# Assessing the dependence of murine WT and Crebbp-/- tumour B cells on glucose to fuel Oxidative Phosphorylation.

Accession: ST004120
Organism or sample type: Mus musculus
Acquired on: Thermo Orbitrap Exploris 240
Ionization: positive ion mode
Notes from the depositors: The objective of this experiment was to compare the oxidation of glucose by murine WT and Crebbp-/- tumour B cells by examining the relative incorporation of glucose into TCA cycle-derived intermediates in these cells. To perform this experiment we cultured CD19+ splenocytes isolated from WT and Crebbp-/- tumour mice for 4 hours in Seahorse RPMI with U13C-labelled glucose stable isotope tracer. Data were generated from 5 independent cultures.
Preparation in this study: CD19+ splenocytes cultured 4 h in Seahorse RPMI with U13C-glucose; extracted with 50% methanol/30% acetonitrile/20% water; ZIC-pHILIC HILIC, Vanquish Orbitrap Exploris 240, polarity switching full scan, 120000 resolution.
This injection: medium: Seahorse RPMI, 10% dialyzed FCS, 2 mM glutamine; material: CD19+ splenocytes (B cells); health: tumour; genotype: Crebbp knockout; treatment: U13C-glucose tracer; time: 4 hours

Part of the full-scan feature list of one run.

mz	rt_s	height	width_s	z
488.003	542	1.2e5	7	-
589.029	542	1.1e5	6	-
362.019	542	8.8e4	7	-
240.123	542	8.0e4	21	-
540.599	542	7.6e4	6	-
196.080	542	7.6e4	11	-
354.071	542	7.5e4	11	-
551.591	542	6.1e4	4	-
305.027	543	7.7e5	9	1
212.102	543	6.8e5	14	-
446.047	543	5.5e5	8	-
494.133	543	4.5e5	8	1
343.012	543	3.8e5	7	-
462.012	543	3.3e5	7	-
847.122	543	2.3e5	5	-
587.066	543	2.2e5	7	-
603.031	543	2.1e5	6	-
607.040	543	1.9e5	6	-
728.086	543	1.7e5	6	-
646.585	543	1.5e5	4	-
576.076	543	1.3e5	7	-
443.038	543	1.3e5	5	-
611.109	543	1.1e5	5	-
349.054	543	9.1e4	9	-
776.172	543	8.4e4	6	-
584.057	543	7.5e4	4	-
157.097	543	6.0e4	44	-
323.175	543	6.0e4	16	-
394.189	543	5.5e4	32	-
706.103	544	6.6e5	5	1
466.021	544	3.7e5	7	-
221.000	544	2.5e5	9	-
635.153	544	2.3e5	7	-
320.992	544	1.9e5	7	-
325.093	544	1.9e5	7	-
564.202	544	1.8e5	6	-
212.084	544	1.5e5	13	-
730.049	544	1.4e5	6	-
513.548	544	1.1e5	5	-
717.095	544	1.0e5	6	-
681.619	544	9.6e4	4	-
635.594	544	9.0e4	4	-
670.628	544	8.7e4	4	-
483.994	544	7.8e4	8	-
212.090	545	6.7e5	14	-
212.088	545	6.1e5	13	-
431.092	545	1.7e5	7	-
212.138	545	1.2e5	9	-
478.073	545	8.7e4	6	-
335.104	545	6.0e4	5	-
208.133	545	5.7e4	76	-
559.158	546	3.3e5	11	1
804.080	546	1.1e5	4	-
152.047	546	1.1e5	389	-
241.180	546	7.5e4	22	-
207.107	546	7.2e4	14	-
175.133	546	5.7e4	30	-
244.118	546	5.7e4	49	-
422.184	546	5.5e4	37	-
225.185	546	5.5e4	13	-
422.979	547	2.1e5	5	-
663.061	547	2.0e5	4	-
545.987	547	2.0e5	4	-
687.006	547	8.1e4	4	-
283.967	547	6.0e4	7	-
639.125	548	5.4e5	5	1
644.142	548	2.0e5	4	-
299.970	548	2.0e5	4	-
403.004	548	1.1e5	3	-
401.919	548	9.3e4	3	-
379.936	549	3.3e5	6	-
502.945	549	3.2e5	6	-
473.904	549	1.6e5	5	-
600.922	549	1.2e5	4	-
297.160	549	1.0e5	175	-
261.985	549	1.0e5	7	-
571.881	549	9.9e4	5	-
359.962	549	6.2e4	5	-
335.074	549	5.6e4	6	-
669.858	549	5.4e4	5	-
557.880	550	9.3e4	12	-
337.980	550	8.9e4	7	-
435.957	550	8.5e4	6	-
655.857	550	7.3e4	8	-
459.903	551	9.4e5	10	-
481.885	551	2.2e5	14	-
599.836	551	1.0e5	12	-
240.003	551	8.5e4	5	-
443.943	551	6.8e4	9	-
196.961	553	1.7e5	12	-
98.984	553	1.3e5	9	-
116.011	553	1.1e5	10	-
392.915	553	1.0e5	11	-
319.092	553	8.6e4	9	-
490.892	553	8.0e4	10	-
703.872	553	6.6e4	8	-
653.787	553	6.5e4	10	-
612.814	553	6.3e4	18	-
605.896	553	6.3e4	9	-
588.869	553	6.0e4	10	-
